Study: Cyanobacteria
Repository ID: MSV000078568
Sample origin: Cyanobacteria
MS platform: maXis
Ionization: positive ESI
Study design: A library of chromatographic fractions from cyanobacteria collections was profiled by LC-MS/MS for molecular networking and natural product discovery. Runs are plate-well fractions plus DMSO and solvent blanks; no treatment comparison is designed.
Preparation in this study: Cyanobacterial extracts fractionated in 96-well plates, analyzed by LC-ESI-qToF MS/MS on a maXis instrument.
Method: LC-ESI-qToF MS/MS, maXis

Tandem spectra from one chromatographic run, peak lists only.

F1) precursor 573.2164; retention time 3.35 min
190.1142, 19.8
225.1231, 19.7
269.1729, 24.2
349.2374, 28.2
395.2798, 21.5
401.2236, 16.6
405.2203, 17.6
413.2877, 18.3
444.1923, 15.7
525.2529, 16.6
570.2664, 35.2
570.2951, 34.8
571.2750, 26.1
573.2086, 100.0

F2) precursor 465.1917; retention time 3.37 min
187.0449, 33.3
214.8322, 32.3
279.1526, 33.9
298.1849, 37.6
341.1640, 32.3
401.2200, 100.0
409.1076, 36.0
412.2820, 46.0
417.2311, 55.0
442.4698, 40.7
446.1785, 48.2
454.1876, 36.5
462.9050, 34.4
463.2924, 46.0

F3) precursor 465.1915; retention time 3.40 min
163.0537, 38.1
212.1334, 38.6
217.1428, 40.9
239.0896, 39.2
280.0642, 38.1
288.1253, 41.5
313.1964, 54.0
342.1291, 41.5
365.0948, 44.3
401.2238, 100.0
402.2286, 59.7
431.2420, 46.0
463.1712, 38.6
463.2215, 51.1

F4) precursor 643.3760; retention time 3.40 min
194.0807, 65.5
195.1080, 70.4
206.1009, 71.6
247.1347, 88.9
275.0697, 100.0
277.0858, 69.1
351.2751, 69.1
367.2505, 66.7
417.4746, 67.9
440.2157, 66.7
545.2806, 70.4
553.8526, 70.4
573.2833, 97.5
593.3536, 72.9

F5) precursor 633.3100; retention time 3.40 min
229.0779, 12.4
244.1354, 17.4
260.0636, 12.9
275.0744, 27.2
277.0880, 37.9
329.2897, 12.4
343.1127, 12.6
367.1589, 13.3
399.2163, 13.3
597.3273, 60.4
598.3279, 14.2
599.3276, 14.6
631.3427, 14.8
633.3015, 100.0

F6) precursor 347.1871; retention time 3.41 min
133.1012, 58.3
142.9985, 59.2
164.0413, 52.4
165.0932, 62.2
215.1092, 49.5
238.8743, 58.3
239.0804, 57.3
257.1571, 53.4
307.1462, 100.0
308.0601, 49.5
308.0985, 53.4
309.6831, 52.4
334.1507, 50.5
345.2433, 52.4

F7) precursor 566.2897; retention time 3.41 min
148.0694, 35.2
173.1370, 30.5
268.0955, 49.2
349.2352, 94.9
367.2452, 28.5
390.2127, 28.9
399.1670, 34.0
401.1364, 47.3
404.2243, 40.2
481.2048, 67.2
523.2539, 36.7
563.3637, 37.9
564.2619, 100.0
566.2824, 72.3

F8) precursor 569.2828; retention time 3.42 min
162.0868, 64.8
215.1303, 54.3
225.1229, 53.7
282.1095, 63.0
369.2476, 53.7
390.2070, 74.1
401.1463, 87.7
401.2219, 74.7
443.1923, 52.5
461.2424, 59.3
523.2465, 100.0
524.2830, 58.0
566.2827, 90.7
567.2816, 76.6

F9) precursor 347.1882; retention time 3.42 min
115.0577, 61.7
155.0175, 74.5
161.0951, 54.2
173.0977, 59.6
175.0725, 87.2
207.0965, 57.4
207.1452, 62.8
263.0894, 61.7
278.2187, 59.6
303.1542, 54.2
308.1125, 57.4
325.1565, 63.8
331.1870, 58.5
345.1689, 100.0

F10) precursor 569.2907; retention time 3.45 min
225.1210, 65.9
244.1708, 57.5
276.1393, 57.5
313.1796, 44.7
367.2331, 44.7
369.2619, 44.7
401.2209, 100.0
443.1813, 47.3
461.2475, 66.5
481.2059, 64.9
483.2168, 61.1
484.2324, 43.1
566.2740, 69.7
567.2698, 78.7

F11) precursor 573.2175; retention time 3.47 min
225.1214, 100.0
245.1740, 28.0
247.1808, 33.4
260.2051, 32.4
274.2129, 54.1
276.1387, 30.1
347.1729, 32.1
367.2356, 80.4
368.2320, 31.8
401.2219, 49.3
407.1938, 27.7
408.1623, 36.8
461.2416, 58.5
462.2517, 29.7

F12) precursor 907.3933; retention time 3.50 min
218.0246, 2.8
248.1701, 2.9
367.2332, 2.9
379.2397, 2.6
401.2234, 33.5
402.2267, 9.9
426.2066, 2.8
465.1852, 100.0
466.0835, 2.8
466.1859, 30.0
467.1794, 16.0
487.2001, 2.7
521.1734, 4.3
814.3402, 3.1

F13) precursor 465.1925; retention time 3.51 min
218.0300, 2.0
287.1697, 0.7
313.1837, 0.8
314.1883, 0.6
345.2508, 0.5
367.2365, 0.7
368.2266, 0.6
383.2171, 0.6
401.2227, 12.6
402.2247, 2.1
403.2191, 0.9
416.2052, 0.7
424.1570, 0.8
465.1860, 100.0

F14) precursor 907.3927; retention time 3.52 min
401.2233, 20.8
402.2250, 8.3
403.2263, 3.4
465.1845, 100.0
466.1881, 20.8
467.1839, 16.7
468.1848, 2.3

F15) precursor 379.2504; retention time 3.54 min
149.0883, 35.4
158.9827, 52.4
159.1157, 36.1
179.1409, 36.7
204.0830, 43.5
240.1619, 45.6
257.1609, 37.4
280.1809, 40.1
303.1231, 38.1
321.2422, 38.8
339.1978, 40.8
368.1360, 37.4
369.1563, 38.1
377.2307, 100.0

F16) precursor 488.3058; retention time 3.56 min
112.0841, 11.7
153.0858, 9.2
180.0740, 9.2
181.0132, 9.5
267.1143, 9.6
278.1371, 14.4
280.1777, 9.5
391.2462, 9.6
402.4482, 9.0
406.7037, 9.3
429.1946, 10.8
472.3475, 9.2
486.2808, 15.7
488.2997, 100.0

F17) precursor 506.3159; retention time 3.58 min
127.0746, 32.9
129.0565, 34.1
215.0713, 35.2
264.1494, 34.1
278.1424, 44.3
306.1348, 32.9
327.0974, 34.1
401.7057, 33.5
408.1819, 36.9
464.0614, 35.8
488.2954, 88.6
489.3008, 100.0
497.7468, 34.1
504.2763, 91.4

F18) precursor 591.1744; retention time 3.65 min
192.1008, 100.0
301.2133, 46.9
304.2292, 39.3
345.2520, 64.8
367.2326, 84.7
426.1856, 37.3
433.1910, 40.8
479.2000, 78.6
480.1910, 37.8
481.2300, 36.2
482.2263, 40.3
584.2358, 45.4
588.2269, 36.2
589.2097, 56.1

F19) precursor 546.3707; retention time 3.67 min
144.0973, 15.0
145.1072, 15.4
225.1229, 23.5
235.2064, 10.2
269.1491, 8.4
378.3039, 20.4
389.0892, 8.5
396.3165, 17.0
397.3129, 11.8
398.3102, 12.8
414.3197, 100.0
415.3259, 54.6
416.3269, 10.7
538.3002, 9.7

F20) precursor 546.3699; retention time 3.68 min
144.1021, 16.9
207.2082, 9.5
225.1233, 13.7
235.2065, 11.9
352.1597, 6.4
378.3027, 8.4
379.3006, 8.6
380.3136, 7.0
396.3105, 29.1
397.3049, 6.9
412.3825, 6.1
414.3198, 100.0
415.3207, 29.6
416.3298, 8.5

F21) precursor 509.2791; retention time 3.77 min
164.0388, 9.2
224.1166, 9.4
225.1227, 14.1
237.1028, 10.3
313.1745, 11.0
360.9238, 10.8
389.1757, 15.4
409.2363, 9.4
435.2067, 12.2
506.3094, 20.5
507.2610, 9.5
507.3186, 27.5
507.6894, 10.0
509.2723, 100.0

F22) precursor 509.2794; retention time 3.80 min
169.1041, 42.1
188.1132, 79.3
266.1229, 38.6
278.1391, 42.9
307.1593, 40.0
321.1370, 50.7
367.1751, 42.1
464.1942, 39.3
466.1344, 40.7
477.7348, 41.4
488.3055, 60.0
489.3003, 50.0
506.3042, 100.0
507.3120, 70.7

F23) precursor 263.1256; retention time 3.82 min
113.1338, 43.8
147.0403, 50.4
156.0385, 83.9
175.1543, 38.7
187.0258, 41.6
189.1384, 46.7
197.0283, 38.7
210.1178, 49.6
221.2387, 43.1
223.1077, 44.5
244.9342, 42.3
261.0693, 39.4
261.1285, 100.0
261.2421, 69.3

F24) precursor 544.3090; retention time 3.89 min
128.0707, 18.5
134.0699, 7.8
144.1005, 14.5
151.0317, 7.2
167.1019, 7.4
223.1615, 8.4
225.1229, 100.0
225.1639, 8.8
239.1485, 7.5
369.2814, 9.4
370.2858, 9.8
459.6779, 8.9
527.2983, 10.1
541.2212, 8.3

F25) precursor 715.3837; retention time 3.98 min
134.0942, 19.1
244.1326, 39.1
374.2640, 8.1
383.1964, 14.3
437.1884, 15.0
438.2016, 11.9
472.2445, 29.5
473.2538, 11.3
489.2451, 8.6
533.0999, 9.0
603.2272, 10.9
616.3380, 9.8
695.2648, 8.6
715.3740, 100.0

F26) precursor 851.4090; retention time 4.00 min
251.1640, 4.5
280.1179, 4.9
300.1161, 4.3
393.2101, 4.7
433.1956, 4.6
437.1924, 100.0
438.1970, 37.8
439.1989, 10.8
475.1723, 4.9
482.2180, 4.6
511.2972, 4.3
625.0070, 4.4
755.7606, 4.7
851.4098, 6.3

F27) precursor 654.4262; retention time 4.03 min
132.0632, 10.6
225.1303, 12.7
271.2649, 11.6
311.9607, 11.0
355.1545, 10.4
390.1857, 10.6
416.0246, 11.0
439.1395, 11.2
455.3045, 18.2
508.3582, 31.3
509.2111, 10.2
509.3671, 14.8
530.5204, 11.0
654.4190, 100.0

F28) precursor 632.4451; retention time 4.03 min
144.0990, 22.2
191.1035, 11.8
247.1396, 12.8
307.2610, 12.4
432.3488, 23.4
450.3605, 36.4
451.3532, 12.4
468.3659, 18.7
469.3721, 18.9
486.3777, 100.0
487.3774, 39.0
515.2969, 11.6
566.7238, 12.2
632.4409, 12.4

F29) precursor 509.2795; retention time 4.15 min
246.1613, 10.5
253.0443, 10.8
259.1999, 12.8
292.9975, 11.5
333.2538, 12.3
344.9997, 11.9
349.2285, 11.2
353.1769, 10.5
357.1115, 10.3
445.1745, 10.3
478.7062, 10.3
501.2081, 12.8
507.2708, 11.2
509.2727, 100.0

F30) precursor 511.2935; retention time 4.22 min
105.0732, 23.9
142.1194, 19.4
146.0999, 20.7
152.9874, 20.7
155.0821, 19.4
180.1361, 27.1
261.1595, 19.0
278.2025, 22.3
281.8995, 19.4
362.1009, 22.3
366.7781, 19.8
382.0900, 21.1
436.1459, 21.5
509.2730, 100.0

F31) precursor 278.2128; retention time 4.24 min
133.0118, 6.8
149.0282, 8.0
149.0884, 6.3
156.0327, 7.2
189.1658, 6.8
199.0899, 7.0
204.0887, 7.3
217.9532, 6.3
219.0486, 6.9
234.1089, 6.4
234.9459, 7.9
276.1321, 18.8
276.2040, 6.3
278.2090, 100.0

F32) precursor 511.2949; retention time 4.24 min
95.0849, 8.2
134.1030, 9.4
180.0639, 7.2
212.2002, 8.0
217.1254, 8.8
242.9366, 7.4
263.1283, 8.4
325.6526, 7.3
354.9630, 7.6
473.1871, 7.0
486.3744, 7.2
508.7899, 8.0
509.2725, 25.9
511.2885, 100.0

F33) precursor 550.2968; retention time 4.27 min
187.0039, 33.7
189.1384, 34.9
191.0455, 33.7
204.0586, 86.4
225.1236, 39.0
282.2101, 33.7
288.1052, 100.0
412.1749, 50.3
421.0978, 35.5
429.7968, 44.4
460.0187, 33.7
471.5000, 34.9
487.0197, 35.5
548.2674, 45.0

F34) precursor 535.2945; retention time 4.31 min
160.8757, 9.9
161.0633, 9.7
228.1395, 10.1
263.0964, 9.2
283.1510, 10.9
315.1753, 9.5
321.2036, 9.3
348.8740, 11.3
382.6625, 10.8
460.9891, 9.5
483.2111, 10.6
493.2201, 9.3
528.8398, 10.1
535.2869, 100.0

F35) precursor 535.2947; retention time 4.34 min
105.0691, 7.5
142.0815, 7.4
161.0579, 23.3
173.0325, 8.9
242.9679, 8.2
269.1221, 7.7
373.2329, 8.2
418.3175, 7.8
459.8613, 8.2
514.9086, 7.7
519.4756, 7.7
525.3029, 7.9
528.5009, 8.3
535.2897, 100.0

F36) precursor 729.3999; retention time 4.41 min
157.0782, 23.0
183.0901, 21.8
216.1366, 11.9
223.1303, 16.8
227.1257, 10.3
244.1333, 100.0
245.1375, 15.2
386.2067, 9.2
397.2126, 11.2
398.2165, 10.2
485.2860, 12.0
486.2581, 48.7
487.2607, 13.8
496.2361, 11.0

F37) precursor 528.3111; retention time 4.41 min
128.0744, 10.4
149.0640, 11.7
156.0649, 11.7
187.1018, 11.1
208.1432, 9.6
211.1055, 10.9
212.9167, 11.1
225.1223, 100.0
226.1250, 23.0
256.0479, 9.4
307.1629, 10.9
319.1586, 9.6
324.9663, 9.8
434.1317, 9.6

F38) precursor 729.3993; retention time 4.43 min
123.0792, 4.3
134.0944, 3.4
157.0779, 5.1
183.0930, 4.7
227.1263, 3.8
244.1333, 34.2
245.1346, 5.9
386.2105, 4.5
486.2611, 15.5
488.2572, 3.0
496.2457, 3.5
630.3482, 3.5
631.3552, 3.2
729.3884, 100.0

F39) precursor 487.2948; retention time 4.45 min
95.0849, 3.2
203.0522, 3.4
235.2052, 3.4
262.0736, 3.1
286.1694, 3.1
304.0179, 3.3
323.1751, 3.1
327.1552, 3.4
327.2469, 4.0
363.0178, 3.6
365.1635, 3.0
458.2234, 3.7
485.3036, 3.4
487.2881, 100.0

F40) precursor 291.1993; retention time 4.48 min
112.0841, 34.7
134.9769, 39.3
140.1062, 37.0
157.0387, 34.1
176.1169, 35.3
182.1019, 35.3
187.1182, 36.4
205.1249, 37.0
229.1562, 34.1
252.1305, 74.6
267.1468, 37.6
273.1855, 100.0
275.1985, 74.0
289.1793, 62.4

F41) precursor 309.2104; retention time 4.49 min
145.0997, 4.4
165.0873, 6.1
171.1015, 5.5
189.1188, 4.3
223.1330, 12.4
224.1301, 4.3
237.1631, 7.0
252.1246, 9.2
255.1697, 6.4
261.1367, 7.0
273.1845, 11.8
291.1947, 100.0
292.1969, 11.0
293.2038, 4.5

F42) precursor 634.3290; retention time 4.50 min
168.1352, 24.8
243.1195, 24.8
374.2419, 78.6
375.2420, 31.5
376.2502, 35.7
390.2403, 27.3
396.2225, 36.2
397.2215, 30.3
483.2586, 100.0
483.3282, 26.5
484.2609, 37.4
485.2675, 36.6
587.0148, 31.1
600.0435, 25.6

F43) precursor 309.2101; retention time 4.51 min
107.0475, 4.7
156.0296, 4.6
156.8915, 4.3
171.0998, 5.5
211.1383, 5.6
223.1332, 13.6
252.1282, 7.2
252.2752, 5.1
263.2038, 5.9
273.1833, 10.2
291.1950, 100.0
292.1988, 27.1
293.1957, 6.6
309.2073, 5.7

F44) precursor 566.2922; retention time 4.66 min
204.0641, 100.0
205.0671, 53.0
245.0877, 31.5
288.1045, 36.2
364.0799, 34.5
396.1533, 34.5
411.1716, 53.9
412.1848, 34.9
425.2052, 47.0
439.1665, 38.8
452.1762, 31.9
480.2166, 40.5
509.2108, 35.8
510.2186, 59.5

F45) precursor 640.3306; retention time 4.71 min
202.0948, 76.9
244.1325, 69.2
303.1822, 92.3
308.1448, 100.0
328.0415, 66.7
348.2864, 75.6
355.1627, 91.0
376.2920, 68.0
519.2259, 75.6
528.7935, 75.6
569.2947, 66.7
581.7950, 74.4
637.7545, 92.3
638.3483, 93.6

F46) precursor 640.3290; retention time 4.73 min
134.9770, 5.4
208.0914, 4.8
251.0724, 4.6
280.8577, 4.8
285.1064, 4.7
308.1407, 5.9
355.1640, 10.7
362.2219, 4.6
407.1639, 4.7
438.8099, 4.7
540.2642, 6.6
552.1914, 5.3
638.3073, 6.5
640.3207, 100.0

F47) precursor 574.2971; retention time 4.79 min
131.0479, 55.1
161.0597, 36.1
189.0617, 36.7
189.7766, 39.3
197.1623, 35.5
225.1218, 59.5
270.1774, 36.1
374.2389, 95.0
375.2461, 100.0
396.2211, 50.0
397.2264, 49.4
518.2236, 36.1
519.4930, 36.1
572.3616, 67.1

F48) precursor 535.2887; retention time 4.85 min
122.0612, 4.3
133.0640, 6.2
155.8064, 4.0
161.0596, 100.0
162.0621, 17.6
276.0980, 4.5
309.1088, 11.4
321.8380, 3.9
369.3626, 4.1
422.1953, 68.2
423.1980, 22.1
424.1983, 4.8
482.2129, 4.1
488.5138, 4.8

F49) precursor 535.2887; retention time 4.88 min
133.0631, 3.4
133.9452, 2.7
161.0590, 100.0
162.0623, 16.2
289.1362, 2.4
301.1889, 2.3
309.1115, 6.5
422.1956, 44.3
423.1992, 11.7
424.2084, 2.8
451.8968, 2.3
515.1334, 2.4
521.2407, 2.4
533.2231, 2.5

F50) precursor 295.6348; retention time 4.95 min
126.0247, 5.7
133.0638, 5.7
161.0593, 100.0
162.0644, 14.7
169.0622, 12.8
174.0432, 9.4
216.1091, 5.5
219.0655, 5.6
227.1142, 5.5
228.0882, 5.9
236.1172, 7.0
270.0666, 5.6
277.1413, 6.7
282.1516, 7.6

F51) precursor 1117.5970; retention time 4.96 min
177.0720, 7.8
288.1021, 9.1
412.1808, 10.0
424.1876, 6.6
452.1767, 21.0
464.1793, 6.2
480.2110, 11.5
566.2816, 100.0
567.2909, 41.2
568.2896, 11.0
574.2927, 44.2
575.2888, 12.7
809.6194, 6.2
868.9831, 6.7

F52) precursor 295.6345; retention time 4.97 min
118.0393, 5.6
127.0142, 5.7
133.0637, 19.7
142.0546, 8.7
156.0286, 8.6
161.0596, 100.0
162.0642, 13.1
169.0656, 11.1
187.0749, 8.0
216.1031, 5.8
236.1171, 5.7
257.2407, 8.2
280.1378, 5.7
282.1903, 6.1

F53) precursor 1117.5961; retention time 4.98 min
204.0639, 10.5
288.1084, 7.3
320.0948, 9.5
412.1884, 5.6
425.1908, 5.9
452.1848, 12.5
480.2059, 7.7
510.2203, 10.4
566.2834, 100.0
567.2870, 24.5
568.2886, 6.2
574.2877, 44.4
575.2882, 12.0
576.2959, 12.7

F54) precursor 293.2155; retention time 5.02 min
105.0689, 13.3
133.0628, 31.5
138.0200, 18.7
161.0589, 100.0
162.0632, 23.2
218.9885, 13.3
271.1295, 16.7
274.1384, 16.2
275.1992, 13.3
283.1369, 15.1
286.0883, 12.2
287.1093, 14.0
289.1403, 19.6
291.1913, 16.9

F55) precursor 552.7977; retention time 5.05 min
133.0653, 3.6
154.8985, 2.2
161.0591, 100.0
162.0625, 10.4
163.0663, 2.4
244.1280, 2.2
309.1107, 28.0
310.1167, 9.8
422.1944, 81.7
423.2000, 18.1
424.2019, 4.4
535.2791, 67.2
536.2825, 22.9
537.2865, 5.5

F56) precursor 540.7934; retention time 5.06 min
51.9911, 3.7
128.0701, 8.9
161.0585, 11.1
207.1060, 5.2
225.1228, 100.0
229.1681, 3.9
300.1570, 4.5
318.0323, 4.8
318.1743, 4.0
480.4770, 3.9
533.9127, 3.9
537.2948, 11.3
538.3044, 10.0
539.2515, 5.5

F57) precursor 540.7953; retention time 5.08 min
128.0698, 16.1
161.0597, 7.0
162.0603, 13.2
225.1232, 100.0
226.1246, 11.9
244.1311, 10.8
313.1213, 6.9
320.1842, 7.0
430.1884, 6.9
433.6672, 7.5
498.4883, 20.6
537.2977, 10.8
538.3026, 17.5
540.7900, 16.0

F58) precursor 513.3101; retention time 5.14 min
121.0976, 3.1
161.0598, 3.1
171.1160, 3.9
232.1396, 3.3
240.1711, 3.2
243.2096, 4.0
250.1334, 4.0
349.1745, 3.6
385.6773, 3.8
419.5024, 3.5
442.1933, 3.3
444.8843, 3.8
510.7712, 4.4
513.3032, 100.0

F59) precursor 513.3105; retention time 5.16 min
155.1142, 3.4
259.0794, 3.0
261.2152, 3.9
334.0055, 3.4
334.2056, 3.1
341.2354, 3.1
353.2580, 5.7
400.2004, 3.3
402.8556, 3.3
408.1822, 3.0
437.1938, 2.9
450.7220, 3.0
490.2976, 3.4
513.3030, 100.0

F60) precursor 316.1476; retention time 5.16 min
133.0647, 22.6
139.0727, 10.6
147.0791, 19.9
161.0583, 100.0
162.0645, 36.6
177.0162, 11.0
201.0544, 10.8
253.9029, 11.3
295.7376, 18.3
296.1311, 23.9
300.1596, 26.5
302.0085, 13.2
305.1355, 27.9
306.1281, 15.5

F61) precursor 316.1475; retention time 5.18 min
133.0653, 24.0
142.0542, 12.6
161.0605, 100.0
162.0617, 25.6
277.1357, 21.5
295.7737, 13.0
296.1313, 55.9
298.1197, 14.4
300.1601, 20.9
305.1369, 52.1
306.1386, 24.8
307.1354, 13.8
310.1495, 18.9
316.1429, 45.1

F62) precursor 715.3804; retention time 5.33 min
395.1190, 61.4
401.2271, 61.4
503.2280, 100.0
532.2679, 56.2
548.2880, 65.6
548.4185, 58.3
553.2860, 65.6
574.2857, 80.2
592.8787, 56.2
603.2792, 57.3
604.2925, 59.4
611.9836, 59.4
633.3008, 59.4
652.4540, 57.3

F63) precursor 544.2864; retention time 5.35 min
204.0639, 100.0
205.0656, 36.8
225.1221, 48.6
247.1068, 26.9
288.1059, 46.1
289.1071, 21.6
320.0946, 15.2
396.1526, 36.4
397.1578, 26.9
411.1796, 53.9
412.1795, 14.6
413.1794, 16.9
443.6761, 14.2
488.7210, 14.6

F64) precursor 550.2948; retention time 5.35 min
130.0331, 3.1
156.0352, 2.5
161.0591, 100.0
162.0630, 7.1
194.1196, 2.5
210.0716, 2.6
309.1129, 14.5
422.1959, 51.3
423.2018, 9.0
428.1891, 2.6
535.2814, 45.4
536.2813, 12.8
547.2715, 3.3
550.2916, 5.0

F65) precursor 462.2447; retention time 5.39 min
125.0989, 90.9
150.0971, 97.0
196.1100, 78.8
211.0129, 93.9
213.1084, 100.0
235.1177, 87.8
251.0942, 80.3
285.0389, 89.4
349.8552, 95.5
354.1756, 90.9
368.8999, 80.3
423.8629, 75.7
452.2184, 84.9
460.2386, 74.3

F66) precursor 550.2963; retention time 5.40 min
133.0665, 7.4
161.0586, 100.0
162.0628, 17.3
186.0958, 4.3
272.0912, 4.8
309.1108, 15.2
310.1148, 4.8
422.1958, 43.4
423.2064, 24.4
455.0289, 4.0
509.2373, 4.8
535.2809, 44.9
536.2833, 17.3
547.2490, 4.1

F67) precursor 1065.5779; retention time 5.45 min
275.2157, 8.9
342.8841, 9.2
373.9482, 8.2
395.0437, 9.4
411.1823, 22.7
463.2385, 8.5
544.2770, 100.0
545.2776, 58.5
546.3007, 9.9
574.2957, 14.6
586.8796, 9.5
588.3217, 8.2
816.1096, 9.2
1016.8475, 8.9

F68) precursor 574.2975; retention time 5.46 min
93.0751, 28.2
103.0568, 25.6
131.0477, 100.0
171.1158, 35.1
216.1377, 88.1
222.0384, 25.6
244.1324, 79.8
248.1700, 57.3
289.0853, 24.0
374.2423, 67.2
396.2225, 53.4
397.2289, 42.7
495.2052, 26.7
522.0314, 30.9

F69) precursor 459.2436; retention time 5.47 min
98.9762, 100.0
189.1655, 94.9
193.1639, 89.8
212.1448, 88.1
219.0914, 83.0
233.1715, 79.6
250.1267, 86.4
355.1312, 93.2
375.7818, 86.4
401.1669, 84.7
408.6842, 83.0
417.8403, 81.3
426.1851, 84.7
427.2747, 94.9

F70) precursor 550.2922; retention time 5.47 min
133.0621, 15.4
161.0591, 100.0
162.0619, 14.1
163.0764, 6.0
190.0727, 5.8
308.0888, 6.8
309.1126, 23.7
422.1958, 59.1
423.2039, 9.5
535.2767, 54.2
536.2837, 13.8
537.2823, 9.0
542.7742, 6.9
547.2785, 11.3

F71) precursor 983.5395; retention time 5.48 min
205.0591, 7.2
288.1204, 12.9
371.1624, 7.0
373.1974, 6.8
411.1765, 22.8
462.2375, 15.2
463.2421, 7.0
468.2593, 6.9
544.2758, 100.0
545.2828, 31.0
546.2784, 16.8
642.7137, 7.5
878.7062, 9.2
933.2999, 6.8

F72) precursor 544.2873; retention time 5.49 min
191.0541, 8.5
204.0630, 100.0
205.0647, 24.3
219.0845, 6.0
225.1220, 6.9
245.0892, 28.1
246.0950, 6.5
247.1027, 10.5
288.1074, 21.9
289.1095, 6.2
396.1534, 42.6
397.1530, 8.1
411.1765, 48.2
412.1789, 10.5

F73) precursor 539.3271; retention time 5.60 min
147.1121, 67.7
180.0693, 36.8
203.0559, 39.4
223.0752, 37.4
263.1834, 41.3
320.0985, 58.7
374.1871, 37.4
405.8415, 39.4
441.7084, 46.5
498.4938, 41.3
507.5016, 38.1
523.3363, 42.6
536.2823, 100.0
537.2948, 45.2

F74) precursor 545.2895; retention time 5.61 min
116.0528, 14.1
199.1406, 15.4
204.0628, 100.0
205.0667, 20.5
219.1126, 15.1
225.1231, 37.1
244.1335, 17.1
245.0871, 38.5
288.1103, 33.4
320.1058, 14.6
396.1501, 37.8
411.1814, 59.0
412.1899, 20.7
460.2156, 16.1

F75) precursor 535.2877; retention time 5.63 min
147.0784, 7.6
161.0594, 100.0
162.0602, 23.3
170.1569, 7.6
244.0550, 8.8
329.3167, 14.4
347.3296, 9.8
348.3290, 7.6
357.3110, 9.1
398.1958, 10.6
422.1950, 18.9
423.1980, 12.3
469.2820, 8.0
497.3897, 16.5

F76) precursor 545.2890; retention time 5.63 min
204.0643, 100.0
219.0818, 14.4
225.1253, 18.4
245.0965, 17.8
274.0982, 16.0
288.1073, 13.6
386.2723, 11.3
393.6731, 14.8
396.1506, 25.3
397.1615, 21.3
411.1830, 24.7
452.8547, 12.1
480.2231, 13.4
520.7060, 12.4

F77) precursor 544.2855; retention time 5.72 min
204.0619, 39.9
225.1234, 14.7
242.1583, 9.3
244.1372, 16.1
265.1562, 10.2
288.1089, 22.9
396.1522, 14.0
397.1493, 9.3
411.1738, 13.7
498.4795, 9.5
498.5150, 10.1
518.9893, 14.9
542.2919, 12.2
542.3547, 100.0

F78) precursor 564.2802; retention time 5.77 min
152.0974, 15.3
192.1144, 15.6
225.1235, 15.3
244.1358, 16.4
252.1236, 20.8
300.1607, 15.0
324.0916, 16.7
369.1870, 15.3
399.7694, 17.5
407.1848, 16.9
497.3607, 15.3
557.7764, 16.1
562.2878, 25.1
564.2802, 100.0

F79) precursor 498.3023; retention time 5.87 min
114.0561, 9.5
128.0703, 18.5
130.0171, 9.8
140.0710, 9.5
211.1068, 30.1
212.1092, 24.4
225.1224, 100.0
226.1266, 34.4
226.9447, 13.1
238.1211, 10.4
267.0621, 10.9
309.0703, 11.4
398.6954, 9.0
496.2824, 10.4

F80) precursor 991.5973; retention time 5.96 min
147.0807, 6.6
183.1107, 6.8
203.1062, 8.4
207.1426, 8.2
209.9737, 6.3
226.9533, 6.2
234.9472, 7.0
471.1245, 6.6
475.1940, 6.6
483.4076, 7.1
642.4174, 7.0
770.8546, 6.6
983.0217, 6.1
991.5832, 100.0

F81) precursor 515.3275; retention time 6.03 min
148.0356, 50.4
156.0383, 58.0
259.0803, 68.1
292.1155, 55.5
313.2037, 44.5
389.1914, 44.5
426.0297, 54.6
443.2739, 44.5
511.7863, 49.6
512.3129, 100.0
512.8126, 44.5
513.1146, 50.4
513.3033, 74.8
513.8203, 53.0

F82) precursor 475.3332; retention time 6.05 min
109.0351, 9.3
123.1198, 10.0
145.0480, 14.1
201.0781, 9.0
239.2382, 25.8
240.2411, 18.9
313.2733, 100.0
314.2762, 22.7
315.2788, 13.7
355.2815, 10.8
421.7436, 10.0
457.3140, 9.3
458.3150, 10.6
473.3424, 17.3

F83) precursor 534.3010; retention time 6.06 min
158.0981, 17.1
189.0481, 16.8
191.0539, 20.8
204.0603, 100.0
205.0224, 17.4
245.0889, 51.3
354.8168, 17.1
385.2476, 20.3
396.1504, 27.3
397.1475, 19.8
402.6679, 17.1
411.1754, 61.0
412.1825, 31.6
413.1795, 24.3

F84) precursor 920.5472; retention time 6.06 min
269.1578, 20.5
406.2022, 16.0
407.6998, 18.7
497.2100, 16.9
507.7837, 19.9
517.3331, 16.3
534.2979, 24.8
591.2567, 16.0
671.3126, 15.7
677.9675, 23.6
679.8950, 17.5
789.9791, 22.1
802.7583, 18.7
920.5385, 100.0

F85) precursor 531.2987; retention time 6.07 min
152.0852, 13.7
161.0598, 14.4
167.0555, 12.8
179.1090, 13.5
204.0616, 78.5
245.0914, 36.6
285.9506, 13.7
288.1054, 25.8
318.9918, 13.0
320.0922, 20.1
347.3250, 15.8
396.1498, 22.2
411.1731, 100.0
529.3793, 18.7

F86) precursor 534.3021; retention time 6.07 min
177.0410, 8.7
197.0479, 7.5
204.0622, 100.0
219.0860, 10.4
245.0846, 25.6
246.0946, 11.5
288.1096, 16.2
320.0963, 11.9
321.1000, 8.8
396.1520, 27.1
397.1523, 11.3
411.1742, 42.7
412.1832, 18.7
517.2927, 10.8

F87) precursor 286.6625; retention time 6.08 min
123.0197, 6.1
131.0002, 16.0
147.0292, 12.6
149.0114, 8.0
156.0358, 12.1
175.0305, 4.6
203.0248, 5.6
217.0345, 8.8
266.1456, 100.0
266.7372, 4.3
267.1497, 7.2
269.2787, 4.3
275.1511, 54.5
276.1494, 7.1

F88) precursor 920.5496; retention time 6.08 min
199.0309, 83.3
241.1964, 62.8
246.1830, 60.3
300.1299, 87.2
315.2102, 64.1
404.2191, 66.6
459.2936, 62.8
534.2973, 100.0
565.2606, 60.3
570.9484, 70.5
789.9965, 83.3
874.0296, 59.0
903.1235, 61.5
918.9348, 65.4

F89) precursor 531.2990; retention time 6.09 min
149.0461, 5.6
157.0937, 5.7
204.0621, 100.0
245.0878, 13.5
247.1030, 7.0
274.0906, 5.7
288.1067, 13.8
303.1614, 5.8
320.0963, 8.2
396.1512, 19.1
411.1738, 57.4
412.1760, 5.9
517.2776, 5.7
531.2933, 7.5

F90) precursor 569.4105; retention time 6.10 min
161.0624, 7.7
177.0083, 8.5
204.0661, 8.8
256.0896, 9.0
258.2152, 8.0
276.1348, 8.6
304.1638, 8.5
423.3464, 9.7
436.3786, 7.7
442.1894, 9.0
486.2911, 9.3
494.8342, 8.8
510.7257, 7.7
569.4021, 100.0

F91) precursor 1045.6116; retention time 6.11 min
208.1147, 3.8
244.1310, 3.8
401.1199, 3.8
411.1706, 12.8
413.1917, 3.6
431.1226, 3.7
473.4904, 3.7
534.2931, 100.0
535.2954, 45.7
535.4230, 3.9
536.3022, 17.4
665.2416, 4.5
842.9603, 3.8
848.5110, 4.8
